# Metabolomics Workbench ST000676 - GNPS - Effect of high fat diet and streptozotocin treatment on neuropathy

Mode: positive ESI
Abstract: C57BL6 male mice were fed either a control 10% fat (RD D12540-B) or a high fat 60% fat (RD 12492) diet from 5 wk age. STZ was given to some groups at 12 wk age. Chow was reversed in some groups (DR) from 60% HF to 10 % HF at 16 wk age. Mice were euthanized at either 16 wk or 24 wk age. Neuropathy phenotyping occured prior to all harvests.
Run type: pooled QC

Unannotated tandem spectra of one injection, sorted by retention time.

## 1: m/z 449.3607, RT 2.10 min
<mz>59.064 88.112 119.088 163.156 243.224 259.239 273.254 279.226 305.253 337.015 367.340 389.174 389.188 389.207 389.345 393.082 395.324 403.362 413.346 414.310 431.355 431.389 433.140 433.160 433.182 449.361</mz>
<int>0.07 0.01 0.03 0.01 0.03 0.02 0.02 0.04 0.03 0.03 0.04 0.02 0.02 0.03 0.08 0.11 0.05 0.34 0.49 0.03 0.65 0.05 0.04 0.26 0.06 1.00</int>

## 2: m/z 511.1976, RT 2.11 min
<mz>86.097 104.107 105.109 124.999 184.073 185.076 328.295 434.279 455.137 493.349 511.200</mz>
<int>0.01 0.07 0.02 0.01 0.30 0.08 0.02 0.01 0.35 0.19 1.00</int>

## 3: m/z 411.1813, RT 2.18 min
<mz>89.060 105.068 127.037 133.065 133.090 135.086 151.074 177.117 213.089 243.103 277.108 296.180 296.209 304.697 310.163 351.211 351.248 371.227 402.810 411.179</mz>
<int>0.06 0.04 0.03 0.66 0.03 0.02 0.07 0.02 0.02 0.11 0.03 0.17 0.08 0.10 0.08 0.06 0.02 0.03 0.04 1.00</int>

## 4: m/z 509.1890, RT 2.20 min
<mz>88.114 104.108 105.108 117.008 124.997 149.027 159.077 184.073 185.082 215.144 223.050 241.062 271.203 279.109 279.126 321.025 322.048 323.033 324.028 324.044 335.176 377.105 378.087 379.100 380.102 397.056 435.164 436.161 453.123 468.176 491.225 491.376 491.399 492.228 509.189</mz>
<int>0.01 0.05 0.02 0.01 0.01 0.01 0.01 0.02 0.02 0.01 0.03 0.01 0.01 0.02 0.01 0.02 0.01 0.02 0.01 0.01 0.02 0.01 0.02 0.08 0.10 0.02 0.04 0.06 0.11 0.01 0.01 0.01 0.01 0.21 1.00</int>

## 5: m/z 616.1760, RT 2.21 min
<mz>86.073 86.098 337.230 337.246 338.238 449.245 498.150 557.167 557.376 557.456 599.297 599.322 599.509 614.488 616.174</mz>
<int>0.01 0.01 0.01 0.01 0.03 0.01 0.01 0.12 0.01 0.01 0.01 0.01 0.01 0.01 1.00</int>

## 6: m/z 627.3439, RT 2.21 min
<mz>59.063 59.070 97.077 119.087 139.122 231.171 231.183 293.207 294.198 294.217 295.226 301.140 349.206 349.325 498.226 511.206 556.439 564.484 565.368 567.301 567.378 569.217 569.240 569.389 574.481 591.428 592.466 592.485 609.471 610.237 610.280 610.461 610.487 627.345</mz>
<int>0.02 0.01 0.22 0.01 0.06 0.01 0.02 0.03 0.01 0.01 0.01 0.01 0.01 0.03 0.01 0.04 0.01 0.01 0.01 0.01 0.01 0.01 0.01 0.01 0.01 0.01 0.03 0.01 0.01 0.02 0.02 0.03 0.03 1.00</int>

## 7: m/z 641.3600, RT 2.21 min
<mz>70.067 111.091 119.087 153.100 153.134 301.139 301.215 526.359 531.247 531.276 581.346 581.453 583.255 605.250 641.352</mz>
<int>0.01 0.52 0.01 0.01 0.04 0.04 0.03 0.02 0.03 0.05 0.03 0.04 0.02 0.04 1.00</int>

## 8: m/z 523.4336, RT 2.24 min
<mz>59.062 104.106 124.998 184.073 185.082 215.131 259.100 281.246 349.306 371.283 431.377 450.155 459.415 463.184 463.303 463.343 469.393 469.410 487.408 487.438 487.453 505.337 505.365 505.398 505.418 505.438 506.342 506.363 523.438</mz>
<int>0.09 0.15 0.06 1.00 0.15 0.04 0.03 0.04 0.04 0.05 0.04 0.27 0.09 0.06 0.06 0.07 0.14 0.11 0.17 0.04 0.04 0.28 0.06 0.03 0.38 0.25 0.08 0.08 0.98</int>

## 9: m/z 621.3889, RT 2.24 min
<mz>88.112 89.117 90.117 119.083 132.135 132.142 133.144 184.073 185.073 235.141 525.378 526.231 532.273 533.267 543.386 547.352 553.266 556.279 561.172 561.330 561.361 561.389 561.410 561.439 563.317 563.451 567.409 585.407 585.434 603.431 604.315 604.340 604.465 619.402 621.396</mz>
<int>0.04 0.02 0.01 0.01 0.01 0.01 0.01 0.04 0.03 0.01 0.01 0.01 0.03 0.01 0.01 0.02 0.01 0.01 0.01 0.02 0.01 0.02 0.01 0.03 0.01 0.01 0.04 0.06 0.01 0.03 0.01 0.02 0.02 0.02 1.00</int>

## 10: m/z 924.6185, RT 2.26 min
<mz>177.115 184.074 195.122 377.325 394.353 546.355 547.366 548.309 548.357 553.256 554.265 569.223 570.232 570.266 864.540 864.563 864.614 865.459 906.529 924.612</mz>
<int>0.04 0.02 0.32 0.72 1.00 0.22 0.04 0.02 0.02 0.08 0.03 0.03 0.03 0.02 0.03 0.04 0.06 0.03 0.02 0.36</int>

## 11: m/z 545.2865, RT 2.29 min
<mz>59.063 104.109 136.085 146.980 184.068 267.111 340.294 485.281 485.317 485.361 486.270 487.254 487.282 527.404 528.353 543.669</mz>
<int>0.18 0.15 0.09 0.09 0.10 0.10 0.15 0.47 0.10 0.35 1.00 0.31 0.13 0.18 0.15 0.09</int>

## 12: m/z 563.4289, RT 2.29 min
<mz>104.108 162.954 283.192 301.217 339.251 503.258 504.257 545.408 563.428</mz>
<int>0.04 0.03 0.05 0.02 0.08 0.07 0.46 0.02 1.00</int>

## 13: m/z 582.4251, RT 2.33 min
<mz>104.107 184.073 506.362 524.372 582.426</mz>
<int>0.02 0.11 0.08 1.00 0.15</int>

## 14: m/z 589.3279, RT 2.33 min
<mz>59.063 311.257 531.277 587.556 589.328</mz>
<int>0.13 0.06 0.01 0.01 1.00</int>

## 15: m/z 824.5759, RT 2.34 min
<mz>465.237 487.283 546.353 568.340 824.578</mz>
<int>0.14 0.11 0.62 0.06 1.00</int>

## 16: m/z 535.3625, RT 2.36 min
<mz>104.106 184.074 279.230 341.304 487.281 488.276 490.313 506.361 524.372 525.373</mz>
<int>0.08 0.13 0.03 0.03 0.26 0.02 0.03 0.11 1.00 0.08</int>

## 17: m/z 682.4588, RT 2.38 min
<mz>104.107 506.292 543.345 546.360 554.337 562.322 622.338 682.452</mz>
<int>0.04 0.04 0.06 0.03 0.34 0.07 1.00 0.13</int>

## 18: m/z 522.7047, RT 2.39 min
<mz>59.062 86.099 104.106 125.004 184.073 185.071 339.281 339.315 459.220 469.423 504.342 504.362 504.416 505.421 506.352</mz>
<int>0.08 0.03 0.19 0.06 1.00 0.09 0.05 0.05 0.14 0.09 0.42 0.30 0.22 0.29 0.06</int>

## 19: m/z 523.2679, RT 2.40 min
<mz>59.062 104.104 104.115 121.108 123.114 124.997 153.091 184.070 185.072 223.156 235.148 258.109 331.143 335.290 343.273 345.283 349.286 393.300 451.395 463.217 469.403 487.417 501.305 505.352 505.393 505.427 506.347 506.363 521.689 523.274</mz>
<int>0.13 0.03 0.01 0.01 0.01 0.01 0.01 0.19 0.02 0.03 0.03 0.01 0.06 0.02 0.01 0.02 0.02 0.02 0.02 0.02 0.01 0.10 0.02 0.10 0.03 0.19 0.01 0.02 0.03 1.00</int>

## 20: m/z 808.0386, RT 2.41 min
<mz>487.280 546.354 547.358 808.031</mz>
<int>0.20 1.00 0.09 0.36</int>

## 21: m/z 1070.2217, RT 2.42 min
<mz>487.281 488.286 546.354 547.358 1067.311 1070.222</mz>
<int>0.21 0.08 1.00 0.56 0.02 0.94</int>

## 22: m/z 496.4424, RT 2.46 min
<mz>89.060 133.086 177.112 184.073 195.123 239.149 283.176 478.334 479.395</mz>
<int>0.12 0.21 0.12 0.06 0.03 0.03 1.00 0.02 0.34</int>

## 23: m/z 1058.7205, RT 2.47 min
<mz>524.372 525.373 526.375 546.352 547.357 562.330 1047.739 1048.745 1058.724</mz>
<int>0.18 0.03 0.02 0.15 0.02 0.02 0.80 0.13 1.00</int>

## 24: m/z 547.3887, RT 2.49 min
<mz>104.107 105.110 146.981 342.308 487.281 488.284 545.615</mz>
<int>0.10 0.03 0.04 0.07 0.18 1.00 0.02</int>

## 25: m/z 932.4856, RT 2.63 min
<mz>581.243 637.306 654.334 932.492</mz>
<int>0.11 1.00 0.52 0.12</int>

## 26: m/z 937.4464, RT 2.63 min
<mz>301.141 583.387 637.303 638.307 654.331 659.289 937.442</mz>
<int>0.38 0.03 0.05 0.03 0.02 0.90 1.00</int>

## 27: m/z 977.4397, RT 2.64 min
<mz>659.287 660.292 977.439</mz>
<int>1.00 0.15 0.99</int>

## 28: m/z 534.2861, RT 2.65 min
<mz>91.059 119.085 120.089 121.093 133.063 134.066 134.074 136.078 211.128 229.130 237.181 264.137 265.142 266.138 280.133 282.130 307.125 310.128 316.231 387.318 398.208 399.220 400.195 413.176 439.132 474.218 499.377 517.239 517.284 517.351 517.377 517.405 517.438 534.282</mz>
<int>0.01 0.12 0.12 0.03 0.03 0.02 0.01 0.02 0.01 0.01 0.01 0.01 0.01 0.02 0.01 0.01 0.01 0.01 0.01 0.01 0.01 0.04 0.01 0.01 0.04 0.03 0.03 0.01 0.01 0.01 0.01 0.03 0.01 1.00</int>

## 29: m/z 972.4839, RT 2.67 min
<mz>525.179 581.243 582.246 637.306 638.311 654.332 655.336 972.481</mz>
<int>0.02 0.15 0.03 1.00 0.21 0.45 0.07 0.30</int>

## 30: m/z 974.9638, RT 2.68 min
<mz>581.246 582.243 637.306 638.311 639.316 640.313 654.333 655.336 659.289 660.290 966.450 966.956 974.961</mz>
<int>0.11 0.02 1.00 0.20 0.05 0.03 0.25 0.05 0.68 0.12 0.05 0.03 0.76</int>

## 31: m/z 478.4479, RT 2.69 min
<mz>88.114 165.094 281.060 337.274 349.096 371.122 418.182 418.371 425.356 443.348 443.366 450.204 460.389 461.119 461.368 478.446</mz>
<int>0.58 0.02 0.04 0.01 0.06 0.03 0.05 0.06 0.09 0.02 0.05 0.05 0.22 0.02 0.16 1.00</int>

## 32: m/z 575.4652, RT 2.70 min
<mz>119.084 149.023 150.027 205.084 206.090 265.218 277.217 279.162 279.233 280.165 291.230 295.228 305.245 319.262 387.358 389.341 403.359 417.377 423.322 425.337 439.351 443.362 445.335 447.346 451.345 459.391 461.360 475.371 475.388 515.343 521.433 531.277 539.447 543.413 557.456 575.466</mz>
<int>0.01 0.05 0.01 0.04 0.03 0.01 0.01 0.06 0.03 0.05 0.03 0.02 0.01 0.01 0.01 0.05 0.10 0.01 0.01 0.03 0.01 0.03 0.02 0.01 0.01 0.01 0.08 0.02 0.02 0.01 0.03 0.03 0.09 0.02 0.46 1.00</int>

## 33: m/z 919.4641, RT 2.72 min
<mz>119.083 283.119 397.199 531.274 532.277 548.300 581.247 582.241 637.306 638.307 654.337 655.336 659.284 660.288 919.477</mz>
<int>0.04 0.04 0.05 0.83 0.11 0.15 0.16 0.04 1.00 0.40 0.29 0.03 0.03 0.02 0.14</int>

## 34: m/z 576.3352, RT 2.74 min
<mz>119.085 133.065 135.081 149.023 150.027 184.074 235.148 263.129 280.159 281.163 307.111 397.202 404.355 411.184 426.346 522.430 531.270 540.443 558.380 558.464 559.461 576.332</mz>
<int>0.24 0.06 0.02 0.04 0.02 0.06 0.03 0.10 0.02 0.03 0.04 0.10 0.03 0.07 0.02 0.02 1.00 0.03 0.03 0.11 0.02 0.66</int>

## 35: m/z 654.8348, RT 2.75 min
<mz>337.024 393.085 469.116 525.180 526.183 581.243 582.247 637.305 638.310</mz>
<int>0.05 0.05 0.03 0.14 0.07 0.50 0.35 0.96 1.00</int>

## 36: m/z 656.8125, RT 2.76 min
<mz>337.027 525.177 526.183 527.185 581.246 582.245 583.251 584.251 616.173 637.309 638.306 639.311 640.314 654.332 656.807</mz>
<int>0.02 0.04 0.04 0.09 0.16 0.08 0.32 0.07 0.02 0.47 0.03 1.00 0.28 0.09 0.19</int>

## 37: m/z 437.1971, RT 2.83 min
<mz>181.024 217.055 235.064 261.042 377.130 395.148 402.338 419.354 420.263 437.193</mz>
<int>0.01 0.01 0.01 0.04 0.11 0.01 0.01 0.02 0.06 1.00</int>

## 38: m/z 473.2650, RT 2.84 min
<mz>59.062 301.146 305.188 306.193 324.324 438.416 473.261</mz>
<int>0.13 0.01 0.01 0.01 0.01 0.01 1.00</int>

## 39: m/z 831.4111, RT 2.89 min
<mz>301.140 553.255 831.411</mz>
<int>0.05 1.00 0.24</int>

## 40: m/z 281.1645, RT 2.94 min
<mz>121.027 122.033 123.033 149.023 150.026 151.028 205.083 206.091 207.091 245.232 281.166</mz>
<int>0.05 0.03 0.06 0.53 0.79 1.00 0.06 0.08 0.20 0.03 0.33</int>
